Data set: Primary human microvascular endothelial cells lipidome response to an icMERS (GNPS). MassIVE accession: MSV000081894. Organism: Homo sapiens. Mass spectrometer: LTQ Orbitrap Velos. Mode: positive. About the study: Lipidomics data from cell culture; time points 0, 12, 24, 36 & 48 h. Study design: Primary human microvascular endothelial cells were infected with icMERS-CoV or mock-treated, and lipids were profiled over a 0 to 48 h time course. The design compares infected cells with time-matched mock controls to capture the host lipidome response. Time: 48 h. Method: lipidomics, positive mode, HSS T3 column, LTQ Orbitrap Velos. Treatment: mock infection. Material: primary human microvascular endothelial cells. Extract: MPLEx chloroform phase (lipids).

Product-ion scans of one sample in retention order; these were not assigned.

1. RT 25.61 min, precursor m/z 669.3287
MZ:
369.1810,181.0254,613.2661,557.2043,313.1187,301.1550,245.0930,501.1416,283.1082,669.3284,227.0461,383.1971,327.1343,297.1238
I:
100,48,45,38,23,21,12,10,8,7,4,3,3,2

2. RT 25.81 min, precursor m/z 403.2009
MZ:
347.1675,385.3792,329.1416,291.1217,217.1485,348.2514,345.3857,386.4167,357.3661,281.2797,283.2563,263.1871,367.4391,165.1772
I:
100,53,7,6,6,5,5,5,4,3,3,3,3,3

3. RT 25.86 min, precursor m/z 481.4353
MZ:
463.4528,464.3705,445.4358,435.4392,425.2330,393.3761,421.4030,423.4693,462.7193,449.3080,407.4163,417.3370,436.4676,151.1180
I:
100,19,17,17,10,9,8,7,7,5,5,5,5,4

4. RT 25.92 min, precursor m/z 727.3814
MZ:
669.3281,613.2652,369.1804,557.2010,133.0853,341.9438,216.1197,251.1483,682.4871,102.0919,589.3113,117.0945,551.1359,282.7673
I:
100,88,25,12,8,3,3,3,3,3,2,2,2,2

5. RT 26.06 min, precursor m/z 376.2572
MZ:
358.3142,250.1837,236.1951,359.2391,357.2795,293.2497,302.2552,291.2564,292.2104,340.3331,264.1894,235.1879,207.1206,341.3309
I:
100,73,44,19,18,17,9,8,7,7,7,6,5,5

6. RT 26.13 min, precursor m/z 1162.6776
MZ:
1162.6725,1145.8126,1144.8938,878.7217,593.4962,877.6084,1148.6643,256.2545,1146.5387,1142.3517,1144.0339,910.8835,255.1069,890.2224
I:
100,72,15,13,8,7,7,6,5,5,5,5,5,4

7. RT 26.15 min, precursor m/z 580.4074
MZ:
496.3846,524.3665,562.4242,525.3026
I:
100,19,12,3

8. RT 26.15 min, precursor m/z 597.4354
MZ:
513.3441,579.3952,495.3371,523.3354,307.1853,284.2639,181.0826,512.3819,457.2860,283.2630,123.0413,378.2634,509.4072,439.2703
I:
100,76,40,17,16,15,13,13,11,10,10,10,10,10

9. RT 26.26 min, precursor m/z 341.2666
MZ:
323.3831,299.3527,229.2092,117.0345,281.2833,285.2644,267.2543,257.2918,305.3169,239.2615,109.0005,135.1409,243.2450,283.3192
I:
100,57,32,23,17,15,10,7,6,5,4,4,4,4

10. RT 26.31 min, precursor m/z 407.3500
MZ:
390.3545,221.1397,250.1443,266.1772,362.3905,391.3723,389.3571,249.1812,220.2604,334.2685,363.3873,352.2593,372.3289,222.1984
I:
100,46,43,37,32,20,15,15,10,10,10,10,9,9

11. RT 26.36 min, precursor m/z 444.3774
MZ:
300.3255,426.4230,109.1007,388.2086,279.8964,242.1061,248.8432
I:
100,75,57,47,40,35,31

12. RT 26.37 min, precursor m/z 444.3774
MZ:
389.2755,426.4295,427.4573,388.3107,300.3552,223.1900,345.2968,409.4332,381.3573,318.2985,399.3366,435.9305,224.1773,387.4572
I:
100,91,66,28,25,23,22,19,17,16,16,15,15,8

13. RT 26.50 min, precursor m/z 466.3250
MZ:
448.3086,312.3349,449.3272,294.2946,457.9265,423.2787
I:
100,31,17,4,3,3

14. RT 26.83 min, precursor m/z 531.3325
MZ:
419.2986,475.2589,140.1064,377.3015,265.1758,404.2739,473.3936,309.1600,419.1931,109.1003,123.1166,250.1770,441.2549,95.0848
I:
100,39,24,10,10,9,9,7,6,4,3,3,3,3

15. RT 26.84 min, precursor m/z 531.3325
MZ:
419.2900,475.2302,513.4430,473.4024,514.3962,471.4286,457.3185,250.1824,495.5216,404.3239,485.5591,441.3975,503.4087
I:
100,50,31,12,5,4,3,3,3,2,2,2,2

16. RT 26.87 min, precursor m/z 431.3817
MZ:
312.2967,311.2931,431.3878,123.0798,123.1161,109.1007,98.9838,149.0593,95.0848,121.1004
I:
100,59,19,5,4,4,3,3,3,2

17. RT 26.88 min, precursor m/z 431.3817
MZ:
244.1205,312.3122,311.3069,431.3753,413.3683,228.1697,173.1240,209.1585,163.1054,375.1028,226.1993,149.0562,245.1840,191.1386
I:
100,95,72,56,40,33,28,12,12,10,9,9,8,8

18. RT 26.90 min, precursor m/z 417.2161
MZ:
361.1622,399.3409,363.1976,375.2018,319.1852,361.8921,305.1682
I:
100,12,9,7,6,4,4

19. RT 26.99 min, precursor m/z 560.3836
MZ:
542.4521,543.3727,515.4821,419.3297,473.4165,525.4225,502.5032,504.3679,447.4477,524.4528,448.3922,541.5576,497.3164,501.4109
I:
100,65,50,47,25,22,19,19,15,15,14,13,11,10

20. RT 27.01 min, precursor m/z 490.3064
MZ:
473.3398,481.9611,472.5064,378.2571,447.2259,471.8340,434.3331,455.3556,429.3020,445.3971,427.3253,347.2830,432.4738,416.4152
I:
100,63,63,21,19,16,12,11,11,8,8,8,5,4

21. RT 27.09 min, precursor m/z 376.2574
MZ:
358.3591,250.2200,236.2447,359.3869,293.2440,292.2629,313.3225,302.3210,149.1118,320.3791,291.1796,222.2501,208.1262,207.2172
I:
100,71,34,19,13,10,8,7,7,7,6,6,5,5

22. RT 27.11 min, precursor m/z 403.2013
MZ:
347.1653,385.3472,217.1320,384.4344,357.2856,348.1702,291.1748,386.3863,345.2708,149.1472,281.1752,189.1493,329.3246,367.3828
I:
100,89,17,10,6,6,5,5,5,5,5,4,4,3

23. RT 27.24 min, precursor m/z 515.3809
MZ:
459.2642,441.2534,403.2017,497.3146,403.3064
I:
100,31,11,7,2

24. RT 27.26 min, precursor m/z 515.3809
MZ:
459.2884,497.4480,441.3992,403.3281,498.3853,457.3643
I:
100,22,17,8,4,2

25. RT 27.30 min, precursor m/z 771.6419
MZ:
736.4263,753.6701,754.6071,433.2967,659.5772,459.2377,713.5243,487.3834,671.1783,660.5753,727.5502,711.5638,697.5687,460.3383
I:
100,28,16,12,12,11,11,10,10,9,9,8,8,7

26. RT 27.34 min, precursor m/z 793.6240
MZ:
608.6871,408.2441,775.5657,776.5291,607.6115,777.6519,735.5242,733.6793,758.6879,748.5839,457.1955,606.6415,517.4542,706.0104
I:
100,84,63,55,38,35,26,24,21,20,19,19,19,18

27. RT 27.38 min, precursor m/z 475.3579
MZ:
458.3577,419.2397,457.4882,418.2799,417.3924,363.2837
I:
100,34,20,8,3,2

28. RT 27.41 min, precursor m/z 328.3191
MZ:
328.3221,310.3096,311.2932,286.3097,268.2992,212.2364,298.3093,156.1743,300.3247,267.2676,109.1007,97.1005,95.0850,282.3147
I:
100,46,42,13,11,10,10,9,7,7,6,6,5,4

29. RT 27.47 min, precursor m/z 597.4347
MZ:
580.4918,579.4346,541.2349,513.4604,537.4963,539.4469,523.4384,495.4575,509.4728,512.5840,552.6060,588.6682,369.2639,521.6715
I:
100,72,24,22,18,13,11,10,9,7,7,6,5,5

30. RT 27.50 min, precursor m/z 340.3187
MZ:
340.3224,298.3091,322.3089,283.2622,295.2990,270.2762,97.1009,312.3247,123.1162,102.0906,111.1165,284.2923,95.0850,117.9046
I:
100,17,15,3,3,3,2,2,2,2,1,1,1,1

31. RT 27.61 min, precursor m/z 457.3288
MZ:
331.2105,195.1359,401.2483,439.4123,440.4805
I:
100,17,14,12,3

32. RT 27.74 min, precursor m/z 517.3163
MZ:
461.2723,149.1298,123.1162,109.1010,443.2629,163.1146,348.2350,367.4297,94.9665
I:
100,66,64,62,60,48,47,45,43

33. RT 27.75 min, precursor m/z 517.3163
MZ:
499.4336,461.2675,459.4567,500.3978,443.3352,481.5378,498.6019,460.3598,377.2650,429.4131,457.3813,471.4367,387.4352,473.2899
I:
100,43,12,12,10,9,9,7,6,6,6,5,5,5

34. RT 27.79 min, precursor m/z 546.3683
MZ:
529.3854,528.4805,391.4422,459.1397,490.2985,487.4249,527.5374,501.3845,511.5143,488.5166,434.4492,510.6912,483.3629,427.4207
I:
100,80,58,29,20,20,17,16,16,15,11,11,10,9

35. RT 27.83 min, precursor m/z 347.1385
MZ:
291.0477,329.2259,123.1397,263.2963,202.1303,207.2497,330.0629,201.0433,235.2628,203.1929,137.1595,221.1125,179.1392,193.1848
I:
100,27,5,5,4,4,4,4,3,3,3,3,2,2

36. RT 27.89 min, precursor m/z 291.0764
MZ:
273.2668,207.1691,123.1508,193.0990,179.1892,263.1789,137.1044,175.0014,221.2347,111.0610,235.2006,274.2263,95.1201,249.2740
I:
100,31,31,21,19,18,18,15,14,14,11,11,11,9

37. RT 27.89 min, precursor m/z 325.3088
MZ:
325.3062,109.1007,123.1164,307.2984,97.1005,95.0848,111.1163,149.1319,137.1321,289.2879,151.1475,163.1472,191.1789,121.1007
I:
100,21,19,14,14,13,13,11,10,9,8,7,6,6

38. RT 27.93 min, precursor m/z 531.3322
MZ:
419.3342,475.2829,513.4859,473.4568,446.4076,377.3410,514.3586,250.1856,485.5127,404.3718,495.4765,457.4315,471.5073,441.3812
I:
100,54,26,10,8,6,6,3,3,3,3,3,2,2

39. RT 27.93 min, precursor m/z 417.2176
MZ:
361.1584,417.2175,305.0927,305.1288,319.1080,263.0458,363.1708,307.1083,375.1702,109.1007,123.1163,149.0593
I:
100,62,33,14,13,10,8,5,5,3,3,2

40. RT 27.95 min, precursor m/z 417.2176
MZ:
361.2208,399.3680,363.1872,375.2162,319.1519,305.1350
I:
100,11,5,4,3,2

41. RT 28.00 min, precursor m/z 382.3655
MZ:
354.4295,364.3669,340.4204,326.3038,365.4291,355.4047,336.4031
I:
100,18,8,6,5,2,2

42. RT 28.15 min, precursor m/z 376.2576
MZ:
250.1822,358.3386,236.2965,359.3174,293.2376,302.1820,357.3152,320.3493,123.1428,294.2561,341.2473,292.2589,340.3112,319.2221
I:
100,72,59,25,16,8,8,6,5,5,5,5,5,4

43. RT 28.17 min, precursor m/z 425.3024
MZ:
369.2575,407.3962,323.2429,341.2781,267.0660,195.1276,303.2789,140.1276,381.4097,397.2325,271.2014,141.1062,313.1940,408.3699
I:
100,46,19,14,11,11,10,8,8,7,6,6,6,5

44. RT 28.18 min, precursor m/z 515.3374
MZ:
459.2643,441.2538,403.2017,497.3159,385.1910,123.1160,471.2815,403.3053,347.1329,253.1003
I:
100,37,22,4,4,3,3,3,3,2

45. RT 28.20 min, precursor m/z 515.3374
MZ:
459.2865,497.4403,441.2705,403.3415,496.4875,498.4558,389.3865,471.4012,402.4123,452.4036
I:
100,31,21,8,4,3,2,2,2,2

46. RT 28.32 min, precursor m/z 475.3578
MZ:
458.3425,419.2363,457.5586,418.2704,325.3488,363.3167
I:
100,35,18,8,2,2

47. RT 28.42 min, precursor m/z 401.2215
MZ:
384.4218,346.1403,345.1163,312.3769,385.3184,311.3740,366.4073,258.2894,300.3696,356.3819,347.2236,272.3130,297.2912,230.2195
I:
100,43,34,25,16,10,7,7,7,6,6,5,5,5

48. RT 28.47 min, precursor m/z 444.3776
MZ:
311.2552,426.3822,427.4132,388.2372,318.1904,223.1204,224.1244,325.3463,371.3075,386.4018,356.2486,387.2646,399.3385,428.4010
I:
100,93,62,41,22,20,16,16,12,12,11,9,8,7

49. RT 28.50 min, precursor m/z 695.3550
MZ:
678.5599,677.4364,639.4190,635.4136,637.4790,621.5350,593.4868,311.2959,594.4585,312.3629,659.8082,489.4505,608.3585,537.3511
I:
100,78,42,31,21,17,17,16,13,12,8,7,7,7

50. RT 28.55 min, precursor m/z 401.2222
MZ:
401.2225,345.1602,311.2932,312.2970,383.2204,383.3293,289.0971,149.0595,216.2318,109.1008,97.1006,217.1222
I:
100,24,16,5,3,2,1,1,1,1,1,1

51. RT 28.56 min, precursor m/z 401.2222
MZ:
345.1595,383.3124,311.3034,312.2857,382.4403,355.2784,233.0971,384.2927,346.1408,365.3218,289.1027,149.1198,370.4494,275.1789
I:
100,65,61,21,10,7,6,5,5,5,4,4,4,3

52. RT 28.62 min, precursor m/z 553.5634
MZ:
284.2936,184.0726,104.1064,270.2780,185.0763,535.3923,105.1097
I:
100,91,43,28,18,11,11

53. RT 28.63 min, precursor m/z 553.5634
MZ:
284.2912,270.2529,535.3974,184.0609
I:
100,24,15,2

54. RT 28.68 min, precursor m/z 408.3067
MZ:
390.3702,296.1020,295.0763,250.2169,221.2041,362.3177,391.3016,266.0679,389.4160,123.0607,249.1848,372.3607,136.0718,294.1664
I:
100,37,27,25,25,21,19,17,17,17,15,13,10,9

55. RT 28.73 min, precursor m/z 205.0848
MZ:
149.1268,135.0653,163.1931,187.2021,109.1342,95.1057,177.1986,145.1548
I:
100,44,20,18,11,7,4,3

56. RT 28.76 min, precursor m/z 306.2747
MZ:
288.2385,289.2462,251.1607,208.1623,222.2641,250.2054,176.1342,163.1945,204.1583,137.1054,166.2086,264.0343,123.0505,164.1884
I:
100,15,13,13,12,11,10,9,8,8,7,6,6,5

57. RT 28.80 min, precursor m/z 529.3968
MZ:
511.3780,473.2973,512.2419,471.4689,442.3223,520.4037,487.4082,403.2461,457.4515,418.4364,484.4810,494.5262,123.1526,469.3466
I:
100,73,24,16,16,10,8,7,7,7,6,6,6,6

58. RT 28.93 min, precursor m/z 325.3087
MZ:
325.3053,109.1006,123.1165,307.2985,97.1005,111.1163,95.0848,149.1318,151.1476,289.2884,125.1319,163.1476,137.1317,135.1162
I:
100,28,22,20,19,17,15,13,11,11,10,9,9,7

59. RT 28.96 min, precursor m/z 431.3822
MZ:
244.1329,228.2445,413.3730,173.1815,375.1942,163.1623,227.1709,226.2396,209.1845,198.2327,193.1561,272.2736,191.1433,175.1553
I:
100,50,30,19,18,14,12,11,10,9,9,6,6,6

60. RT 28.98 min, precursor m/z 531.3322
MZ:
475.2684,513.4973,446.3647,514.3580,473.4264,419.2823,495.5119,485.3766,457.2287,441.3908,471.3349,377.3672,447.5102,512.5968
I:
100,52,16,11,9,9,7,5,4,4,4,3,3,3

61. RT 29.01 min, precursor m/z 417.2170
MZ:
361.1590,399.3629,363.2057,375.2065,319.2357,305.1203,400.3735,277.3304
I:
100,13,11,10,7,4,3,2

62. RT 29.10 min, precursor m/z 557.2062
MZ:
539.9823,538.5936,183.1839,340.0746,501.3828,548.8995,356.3446,522.4482
I:
100,10,10,8,7,4,2,2

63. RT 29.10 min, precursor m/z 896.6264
MZ:
227.1999,199.1687,255.2311,171.1375,111.0437,95.0849,99.0435
I:
100,95,17,15,2,2,2

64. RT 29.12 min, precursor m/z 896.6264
MZ:
227.1197,199.1796,879.4843,255.1751,487.4193,459.3690,711.7193,503.3545,878.0868,531.4092,837.5176
I:
100,57,42,26,6,5,3,2,2,2,2

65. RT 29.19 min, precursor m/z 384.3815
MZ:
366.3742,367.2819,356.3660,300.3476,349.3564
I:
100,13,9,6,2

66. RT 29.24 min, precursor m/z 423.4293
MZ:
405.3587,140.1170,377.3387,367.1996,387.4481,349.3315,406.3812,363.2795,365.3335,378.2932,395.3141,335.3604,265.1980,281.2408
I:
100,45,19,13,9,7,4,4,3,3,3,2,2,2

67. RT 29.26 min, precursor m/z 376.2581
MZ:
250.2036,236.2322,358.2832,321.2057,359.2488,293.3569,320.3175,302.2022,313.3496,341.2739,331.2963,250.9340
I:
100,47,27,27,18,9,4,4,3,3,3,3

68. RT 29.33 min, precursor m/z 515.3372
MZ:
403.2017,459.2642,347.1392,441.2531
I:
100,65,16,9

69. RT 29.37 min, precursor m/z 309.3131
MZ:
291.2296,293.2255,251.2007,275.3175,165.1558,123.0948,109.0887,151.1550,225.2042,97.1358,273.3000,125.1486,111.0862,137.1484
I:
100,50,33,30,29,26,25,20,18,16,14,13,13,12

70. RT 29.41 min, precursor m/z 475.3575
MZ:
419.2232,195.1372,196.1407,418.2202,325.3089,363.1616,362.1583,326.3124,109.1006,417.3696,123.1164,151.1474,149.1324,457.4017
I:
100,57,39,31,28,26,17,17,5,5,5,4,3,3

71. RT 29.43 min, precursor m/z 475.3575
MZ:
458.3457,419.2514,418.2804,325.3026,326.3156
I:
100,34,10,4,2

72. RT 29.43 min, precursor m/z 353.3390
MZ:
353.3347,109.1006,123.1164,111.1162,151.1476,97.1005,137.1320,95.0849,335.3280,149.1318,191.1789,165.1628,121.1007,125.1319
I:
100,67,58,49,44,40,36,34,34,31,26,25,19,17

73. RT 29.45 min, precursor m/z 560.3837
MZ:
459.2640,403.2015,515.3254,421.3995,448.4099,227.1997,347.1385,309.2761,228.2037,441.2531
I:
100,76,45,12,10,9,5,3,2,2

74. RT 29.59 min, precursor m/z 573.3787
MZ:
555.4319,461.3191,517.3729,564.2567,554.5495,515.4352,537.6351,485.4737,556.4318,527.5102,286.3563,287.2921,510.4079,529.4296
I:
100,43,27,26,19,18,16,16,16,12,11,9,8,7

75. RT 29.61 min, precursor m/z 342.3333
MZ:
342.3315,324.3474,314.3921,298.3681,325.2644,109.1057,312.3787,306.3510,296.2072,285.3523
I:
100,100,10,10,3,3,3,3,2,2

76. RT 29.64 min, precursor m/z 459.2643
MZ:
403.1994,347.1392,459.2603,402.2257,291.0767
I:
100,45,13,10,7

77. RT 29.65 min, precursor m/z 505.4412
MZ:
505.4441,393.3199,281.1948,351.3217,123.1164,433.3993,109.1007,239.1967,490.4217,140.1066
I:
100,28,12,5,1,1,1,1,1,1

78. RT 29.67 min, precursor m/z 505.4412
MZ:
393.3223,505.4409,281.1641,487.4707,488.3351,351.3991,496.9025,393.9249
I:
100,31,29,11,5,4,3,3

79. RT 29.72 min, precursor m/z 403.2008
MZ:
347.1694,385.3743,384.4527,346.3227,291.0719,329.1880,149.0635,217.1063
I:
100,24,8,5,4,4,3,3

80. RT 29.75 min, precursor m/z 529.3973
MZ:
417.2171,473.2795,267.1139,211.0512,361.1544,109.1016,406.8112,149.1333,177.1223,210.2353,451.7126,138.1063,378.6617,429.0001
I:
100,95,19,9,8,4,3,3,3,2,2,2,2,2

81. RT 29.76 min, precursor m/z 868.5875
MZ:
227.1996,255.2309,133.0853,283.2620,177.1114,199.1686,207.9971,137.0591,331.1743,95.0849,171.1380,184.0722,111.0438,287.1476
I:
100,97,23,8,7,6,5,3,3,3,3,3,2,2

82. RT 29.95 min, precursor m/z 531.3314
MZ:
475.2616,513.4773,474.3097,473.4289,419.3666,514.2670,457.3130,495.4596,512.5795,487.4760,405.3995,496.3799,418.4618,407.4800
I:
100,44,16,12,8,6,5,4,4,3,3,3,3,3

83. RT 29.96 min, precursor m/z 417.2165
MZ:
361.1278,363.1294,375.1568,319.1039,399.3138,305.0638,361.8441
I:
100,13,9,6,5,4,3

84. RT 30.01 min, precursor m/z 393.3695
MZ:
393.3664,109.1006,123.1163,151.1475,137.1320,95.0849,376.2580,335.3292,351.3601,375.3593,97.1006,111.1164,281.2440,165.1631
I:
100,39,26,24,14,14,12,12,10,9,9,8,8,7

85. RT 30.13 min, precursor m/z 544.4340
MZ:
544.4386,432.2274,432.2087,488.3000,309.2776,390.1893,401.2220,278.2159,277.2128,526.4629,431.2003,123.0809,431.3603,227.1979
I:
100,41,40,28,25,24,17,15,15,13,12,11,11,9

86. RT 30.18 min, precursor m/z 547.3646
MZ:
529.4598,530.3993,489.4655,491.0982,487.5324,428.4518,391.3897,511.5741,538.4781,392.3216,488.7838,431.2960,515.4239,473.4345
I:
100,36,25,24,23,20,16,12,12,9,8,7,7,7

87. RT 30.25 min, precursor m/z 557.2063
MZ:
540.0578,538.9052,501.3543,339.9705,500.4323,499.4283,548.9490,521.5959,497.4363,511.3741,541.1295,287.1586,522.4588,483.3651
I:
100,13,13,8,5,4,3,3,3,3,2,2,2,2

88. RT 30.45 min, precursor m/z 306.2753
MZ:
306.2752,288.2237,251.1629,180.2194,179.1619,250.2679,289.1924,207.2300,176.1866,151.1731,260.2990,97.1159,191.1879,209.2029
I:
100,14,14,6,5,5,4,3,2,2,2,2,1,1

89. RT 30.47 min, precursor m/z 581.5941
MZ:
298.3096,227.1961,525.2287,284.2941,563.5244,564.4810,228.1865,255.2017,526.3049,507.3979,573.2202,523.4811,199.2370,521.5217
I:
100,62,19,14,10,10,7,5,5,5,5,4,3,3

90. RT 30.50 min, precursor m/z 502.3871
MZ:
457.2844,401.2220,195.1370,251.1632,221.1504,265.1786,292.2014
I:
100,74,7,4,4,3,2

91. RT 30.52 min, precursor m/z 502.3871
MZ:
457.3009,485.3766,390.3451,467.3409
I:
100,17,3,2
